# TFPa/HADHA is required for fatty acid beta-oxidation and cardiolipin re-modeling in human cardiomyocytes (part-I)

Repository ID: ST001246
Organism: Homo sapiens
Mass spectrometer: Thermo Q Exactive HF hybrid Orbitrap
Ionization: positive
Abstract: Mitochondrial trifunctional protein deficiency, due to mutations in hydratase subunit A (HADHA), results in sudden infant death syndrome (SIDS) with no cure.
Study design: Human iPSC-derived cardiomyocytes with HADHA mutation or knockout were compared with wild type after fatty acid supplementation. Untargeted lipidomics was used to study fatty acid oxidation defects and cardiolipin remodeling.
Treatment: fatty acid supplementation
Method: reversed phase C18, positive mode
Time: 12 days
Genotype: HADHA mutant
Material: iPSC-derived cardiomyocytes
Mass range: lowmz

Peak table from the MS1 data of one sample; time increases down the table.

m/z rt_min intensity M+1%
387.1800 0.58 8.7e5 -
272.2218 0.58 5.1e5 -
214.1012 0.58 4.6e5 -
305.2108 0.58 3.7e5 -
254.2113 0.58 2.0e5 -
330.2635 0.59 3.3e5 10
313.2564 0.59 2.0e5 -
386.2899 0.60 1.5e6 24
453.3685 0.60 3.2e5 -
291.2428 0.61 8.6e5 17
245.1380 0.61 1.8e5 -
242.2113 0.62 2.9e5 -
449.3482 0.63 5.5e5 25
327.0076 0.63 2.5e5 -
329.0047 0.63 2.3e5 -
225.1959 0.63 2.7e6 15
158.1538 0.63 4.3e5 -
392.2784 0.63 2.4e5 -
310.2374 0.65 1.1e6 22
412.3055 0.65 7.8e5 -
274.2739 0.65 4.6e5 -
272.2582 0.65 3.9e5 -
198.1766 0.65 2.0e5 -
214.1052 0.66 2.6e5 -
239.1064 0.66 2.6e5 -
440.3369 0.66 2.1e5 -
460.2691 0.67 1.4e6 29
432.2378 0.67 1.2e6 24
276.2321 0.67 1.2e6 17
415.2112 0.67 8.8e5 29
332.2193 0.67 3.5e5 -
339.3002 0.67 3.3e5 -
318.2999 0.67 2.0e5 -
292.2256 0.68 1.0e6 19
355.2953 0.68 5.7e5 -
316.2244 0.68 2.8e5 -
172.1695 0.68 2.3e5 -
252.2320 0.69 2.3e6 17
315.3004 0.69 9.8e5 22
331.2952 0.69 2.4e5 14
339.2700 0.69 2.2e5 -
209.1536 0.70 3.1e5 -
312.2531 0.70 2.3e6 18
363.2616 0.70 1.9e6 -
357.3109 0.70 1.3e6 19
340.2956 0.70 9.7e5 -
334.2350 0.70 9.5e5 -
442.4000 0.70 8.0e5 -
261.2211 0.70 7.8e5 -
323.3055 0.70 6.6e5 -
385.3171 0.70 6.4e5 -
383.3629 0.70 5.2e5 -
334.2141 0.70 3.9e5 -
216.1954 0.70 3.3e5 -
355.3063 0.70 2.6e5 -
253.0825 0.70 1.9e5 -
214.2522 0.71 1.2e6 -
288.2894 0.71 1.2e6 -
305.2948 0.71 2.1e5 -
268.2269 0.72 1.8e6 22
338.2664 0.72 9.1e5 -
361.3423 0.72 8.0e5 22
313.2846 0.72 6.9e5 22
290.2090 0.72 4.0e5 21
271.0751 0.72 2.5e5 -
244.2632 0.72 2.4e5 -
241.1731 0.73 1.8e6 -
316.2844 0.73 1.4e6 21
213.1850 0.73 2.5e5 -
220.9343 0.73 2.2e5 -
230.2476 0.73 1.2e6 -
438.3209 0.73 1.1e6 31
270.2424 0.73 9.8e5 15
336.2507 0.73 8.7e5 16
359.3265 0.73 8.3e5 18
358.2949 0.73 6.3e5 -
272.2581 0.73 5.1e5 -
254.2476 0.73 5.0e5 19
227.2003 0.73 4.0e5 -
350.2294 0.73 3.1e5 -
422.2587 0.73 2.6e5 -
306.2403 0.73 2.5e5 -
369.3473 0.73 2.1e5 -
316.2244 0.74 2.2e6 22
313.3209 0.74 2.0e6 -
396.3110 0.74 1.5e6 23
280.2631 0.74 1.4e6 18
261.2211 0.74 1.4e6 19
314.2688 0.74 1.3e6 24
296.2581 0.74 1.1e6 14
340.2943 0.74 9.6e5 -
266.2476 0.74 8.1e5 -
298.2738 0.74 6.9e5 -
383.3629 0.74 6.8e5 -
225.0906 0.74 4.6e5 -
343.3319 0.74 4.6e5 -
332.2793 0.74 4.3e5 -
334.2142 0.74 3.7e5 -
277.2161 0.74 3.7e5 -
320.2558 0.74 3.3e5 -
